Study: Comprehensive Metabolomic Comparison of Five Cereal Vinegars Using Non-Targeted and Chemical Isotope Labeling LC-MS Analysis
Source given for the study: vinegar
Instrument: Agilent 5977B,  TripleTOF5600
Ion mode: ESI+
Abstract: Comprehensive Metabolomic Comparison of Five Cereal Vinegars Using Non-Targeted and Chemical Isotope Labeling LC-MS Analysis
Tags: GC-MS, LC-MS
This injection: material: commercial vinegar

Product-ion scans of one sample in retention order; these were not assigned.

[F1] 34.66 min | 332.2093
332.209 = 100,
240.278 = 85,
240.264 = 64,
91.056 = 44,
58.067 = 14

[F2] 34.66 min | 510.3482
510.548 = 4,
510.514 = 33,
510.479 = 8,
510.379 = 29,
510.352 = 100,
510.327 = 8

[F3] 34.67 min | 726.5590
681.480 = 100,
681.422 = 7,
547.403 = 6,
453.366 = 5,
413.320 = 9,
119.085 = 44,
91.058 = 3

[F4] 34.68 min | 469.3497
93.071 = 100,
86.097 = 24

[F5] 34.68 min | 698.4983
698.503 = 47,
681.496 = 32,
681.465 = 100,
551.484 = 6,
547.394 = 15,
425.331 = 5,
425.301 = 7,
413.341 = 11,
135.075 = 5,
119.088 = 35,
119.079 = 10

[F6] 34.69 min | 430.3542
339.342 = 100,
338.334 = 37,
322.312 = 7,
321.329 = 4,
304.305 = 18,
269.276 = 5,
166.168 = 3,
153.135 = 4,
149.130 = 8,
126.098 = 2,
114.088 = 8,
111.081 = 4,
97.105 = 9,
69.072 = 2

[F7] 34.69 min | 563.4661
507.426 = 6,
507.399 = 9,
293.172 = 14,
237.111 = 73,
209.116 = 100,
209.093 = 4,
191.109 = 13,
181.125 = 11,
153.054 = 17,
111.039 = 11

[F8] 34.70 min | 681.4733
681.463 = 100,
119.085 = 97,
91.054 = 3,
79.053 = 5

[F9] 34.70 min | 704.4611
704.578 = 18,
704.538 = 21,
704.455 = 100,
704.395 = 3

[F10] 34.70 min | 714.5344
697.503 = 31,
551.528 = 35,
551.478 = 45,
469.343 = 14,
441.339 = 10,
441.318 = 3,
313.282 = 3,
283.261 = 100,
269.244 = 40

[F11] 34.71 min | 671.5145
654.490 = 36,
284.299 = 12,
284.272 = 56,
284.261 = 100,
283.260 = 95

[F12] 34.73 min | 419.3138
419.314 = 17,
149.021 = 100,
121.028 = 12,
85.103 = 25,
71.089 = 5,
57.073 = 4

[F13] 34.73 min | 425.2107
425.214 = 100,
365.187 = 26,
169.070 = 5

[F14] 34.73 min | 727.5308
727.523 = 99,
682.477 = 100,
681.465 = 11,
120.087 = 12,
119.087 = 29

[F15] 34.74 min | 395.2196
363.135 = 19,
354.193 = 24,
313.164 = 100,
199.034 = 7,
185.018 = 7,
173.006 = 10,
169.047 = 7,
158.994 = 24,
156.988 = 3,
156.975 = 9,
149.020 = 6,
140.004 = 12,
139.004 = 12,
128.996 = 3,
124.991 = 8,
112.990 = 5,
98.960 = 8

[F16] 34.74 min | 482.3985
283.170 = 66,
135.121 = 46,
89.064 = 25,
81.069 = 100,
69.070 = 5

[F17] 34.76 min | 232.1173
232.116 = 84,
214.112 = 100,
159.096 = 17,
154.063 = 5,
150.063 = 11,
112.080 = 9,
112.073 = 14,
91.058 = 8,
87.051 = 8,
81.034 = 24,
71.049 = 7,
70.068 = 7

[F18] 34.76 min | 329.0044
176.989 = 6,
98.984 = 100,
82.946 = 4,
80.973 = 7

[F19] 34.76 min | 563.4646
563.462 = 29,
507.416 = 41,
433.281 = 13,
293.179 = 8,
293.166 = 23,
265.177 = 10,
237.109 = 70,
209.119 = 100,
191.107 = 14,
181.045 = 8,
163.039 = 10,
153.056 = 30

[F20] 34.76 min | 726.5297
726.525 = 100,
724.183 = 4,
681.469 = 88,
663.462 = 3,
547.423 = 2,
547.407 = 8,
547.368 = 2,
543.352 = 3,
413.342 = 2,
413.320 = 9,
267.269 = 4,
119.086 = 36

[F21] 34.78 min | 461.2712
461.277 = 19,
416.219 = 9,
416.197 = 54,
136.081 = 15,
135.080 = 15,
120.094 = 14,
120.088 = 5,
119.088 = 100

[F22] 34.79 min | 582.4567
565.469 = 5,
565.441 = 14,
565.406 = 12,
283.259 = 100

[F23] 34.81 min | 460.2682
460.270 = 19,
425.336 = 5,
415.210 = 43,
281.135 = 30,
135.083 = 45,
129.051 = 2,
119.085 = 100,
107.084 = 10

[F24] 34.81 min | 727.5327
682.489 = 100,
682.437 = 3,
682.414 = 10,
453.342 = 6,
120.086 = 15,
119.088 = 28,
119.082 = 13,
107.086 = 4

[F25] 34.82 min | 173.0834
173.086 = 100,
171.071 = 30,
129.035 = 14,
103.032 = 34,
90.901 = 27,
88.007 = 5,
76.024 = 30,
72.987 = 7,
71.063 = 29,
70.054 = 13,
69.050 = 14,
69.044 = 4,
60.999 = 14

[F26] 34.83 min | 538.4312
521.401 = 24,
521.133 = 8,
505.111 = 15,
505.077 = 8,
417.041 = 11,
343.018 = 8,
328.964 = 13,
326.976 = 13,
309.273 = 8,
283.263 = 100,
283.048 = 39,
282.061 = 11,
281.049 = 14,
266.031 = 9,
149.059 = 7,
148.060 = 5,
147.065 = 14,
73.046 = 6

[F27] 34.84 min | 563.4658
563.473 = 44,
507.403 = 40,
447.302 = 7,
293.184 = 14,
265.184 = 5,
237.111 = 88,
219.096 = 12,
209.137 = 5,
209.117 = 100,
191.109 = 25,
181.129 = 10,
181.052 = 15,
153.048 = 9

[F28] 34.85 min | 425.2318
425.237 = 54,
365.205 = 100

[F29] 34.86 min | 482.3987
482.401 = 100,
159.111 = 7,
147.112 = 2,
138.090 = 2,
133.085 = 5,
105.067 = 5

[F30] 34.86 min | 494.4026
477.391 = 4,
283.265 = 100

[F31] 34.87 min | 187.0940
158.105 = 6,
158.058 = 8,
130.057 = 8,
128.963 = 10,
118.969 = 7,
116.950 = 7,
101.970 = 7,
101.960 = 11,
100.958 = 100,
86.943 = 8,
60.942 = 31,
59.947 = 7,
59.932 = 45

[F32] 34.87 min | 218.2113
200.128 = 100,
182.121 = 11,
156.104 = 23,
128.107 = 9,
110.100 = 4,
84.082 = 22,
70.064 = 4,
55.056 = 2

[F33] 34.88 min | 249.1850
161.104 = 19,
161.088 = 100,
133.065 = 70,
124.081 = 10,
118.073 = 26,
117.068 = 10,
77.040 = 19

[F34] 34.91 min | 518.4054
483.394 = 17,
483.376 = 100,
483.341 = 50,
313.266 = 23,
227.122 = 60,
171.105 = 50,
79.058 = 7,
69.070 = 3

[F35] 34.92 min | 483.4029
283.174 = 100,
245.085 = 62,
69.068 = 49,
69.047 = 82

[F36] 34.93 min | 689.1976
689.195 = 100,
344.023 = 8,
223.081 = 3,
73.051 = 2

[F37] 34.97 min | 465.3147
465.397 = 3,
465.367 = 10,
465.343 = 21,
465.310 = 100

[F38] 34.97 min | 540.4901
538.837 = 3,
538.806 = 4,
311.295 = 100,
284.292 = 49,
283.263 = 38,
274.272 = 7,
256.263 = 80,
102.091 = 4,
88.077 = 3,
71.086 = 2,
70.067 = 2,
57.073 = 2

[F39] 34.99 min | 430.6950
339.351 = 100,
339.331 = 52,
338.349 = 7,
338.328 = 7,
322.315 = 40,
311.303 = 26,
256.831 = 18,
135.117 = 17,
111.079 = 4

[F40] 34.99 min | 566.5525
566.546 = 100,
309.285 = 22,
284.298 = 10,
284.272 = 9,
256.259 = 2

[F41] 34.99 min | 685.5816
538.515 = 28,
440.335 = 23,
431.074 = 35,
430.098 = 43,
430.088 = 80,
430.079 = 31,
429.081 = 77,
401.990 = 60,
355.069 = 100,
342.025 = 36,
342.009 = 21,
341.015 = 87,
324.999 = 22,
282.050 = 40,
266.998 = 40,
222.083 = 29,
208.032 = 23,
207.034 = 29

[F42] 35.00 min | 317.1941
256.267 = 100,
164.920 = 27,
147.115 = 13,
140.898 = 12,
82.950 = 19,
80.949 = 48,
69.071 = 43

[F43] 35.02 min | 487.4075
338.346 = 15,
179.069 = 100

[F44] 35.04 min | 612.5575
491.041 = 23,
402.988 = 13,
357.066 = 100,
356.069 = 55,
355.071 = 50,
283.261 = 14,
283.042 = 13,
282.049 = 12,
281.048 = 19,
268.993 = 20,
268.009 = 13,
267.996 = 20,
266.995 = 14,
223.093 = 19,
222.086 = 12,
222.074 = 13,
221.085 = 19,
73.049 = 14

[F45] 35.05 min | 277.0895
277.086 = 100,
149.017 = 11,
135.932 = 27,
120.077 = 19,
65.039 = 5

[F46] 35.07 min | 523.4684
441.801 = 26,
407.351 = 100,
367.805 = 48,
269.181 = 81,
187.140 = 68,
57.069 = 9

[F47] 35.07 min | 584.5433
584.541 = 100,
566.450 = 3,
371.236 = 6,
328.307 = 6,
328.292 = 6,
311.296 = 20,
300.263 = 9,
283.258 = 7,
274.288 = 4,
241.216 = 2,
177.104 = 6,
133.083 = 2,
89.061 = 3,
80.948 = 1

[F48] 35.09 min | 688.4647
688.461 = 87,
483.365 = 35,
432.089 = 78,
431.079 = 74,
429.085 = 100,
403.994 = 22,
403.974 = 22,
372.087 = 31,
357.078 = 46,
356.066 = 30,
345.015 = 50,
344.004 = 20,
343.012 = 62,
342.991 = 40,
284.048 = 27,
283.049 = 36,
269.002 = 41,
223.081 = 33

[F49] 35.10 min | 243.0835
158.086 = 26,
148.107 = 100,
69.070 = 51,
67.057 = 17

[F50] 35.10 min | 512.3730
311.293 = 11,
283.261 = 98,
274.270 = 16,
274.263 = 24,
256.260 = 100,
228.232 = 14,
184.892 = 11,
133.090 = 12,
102.088 = 3,
85.100 = 8

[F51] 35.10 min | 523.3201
505.464 = 100,
441.805 = 47,
57.072 = 34

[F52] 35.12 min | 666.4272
666.433 = 100,
283.270 = 9,
133.102 = 3

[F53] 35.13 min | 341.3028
247.060 = 43,
229.055 = 100,
229.036 = 17,
227.086 = 33,
167.086 = 7,
165.066 = 28,
165.061 = 14,
153.073 = 7,
152.062 = 75,
116.076 = 6,
95.086 = 5,
91.056 = 34,
57.075 = 12

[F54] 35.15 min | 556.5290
556.524 = 97,
311.292 = 100,
283.283 = 4,
283.268 = 9,
242.253 = 6

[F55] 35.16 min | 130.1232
128.049 = 22,
103.053 = 26,
102.040 = 6,
84.041 = 10,
77.039 = 100,
70.064 = 4,
57.060 = 4,
56.052 = 13,
51.025 = 36,
50.023 = 3,
50.017 = 6

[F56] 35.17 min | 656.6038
639.512 = 10,
638.599 = 93,
638.572 = 19,
595.556 = 19,
509.448 = 100,
467.396 = 8,
425.336 = 16,
400.363 = 91,
399.362 = 46,
399.309 = 8,
256.817 = 18,
196.861 = 5,
95.088 = 4

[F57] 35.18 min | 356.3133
356.309 = 37,
338.347 = 54,
293.163 = 100,
69.070 = 32,
67.053 = 16

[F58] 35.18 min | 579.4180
221.138 = 56,
177.114 = 100

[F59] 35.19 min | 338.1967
321.316 = 100,
303.305 = 90,
296.333 = 34,
296.155 = 21,
293.114 = 41,
163.146 = 33,
149.135 = 39,
135.125 = 21,
125.093 = 22,
107.087 = 16,
97.101 = 20,
91.058 = 29,
83.084 = 35,
79.056 = 21,
69.075 = 26,
67.059 = 28,
57.071 = 24,
55.057 = 27

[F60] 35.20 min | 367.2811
225.100 = 100,
142.082 = 26,
135.111 = 78
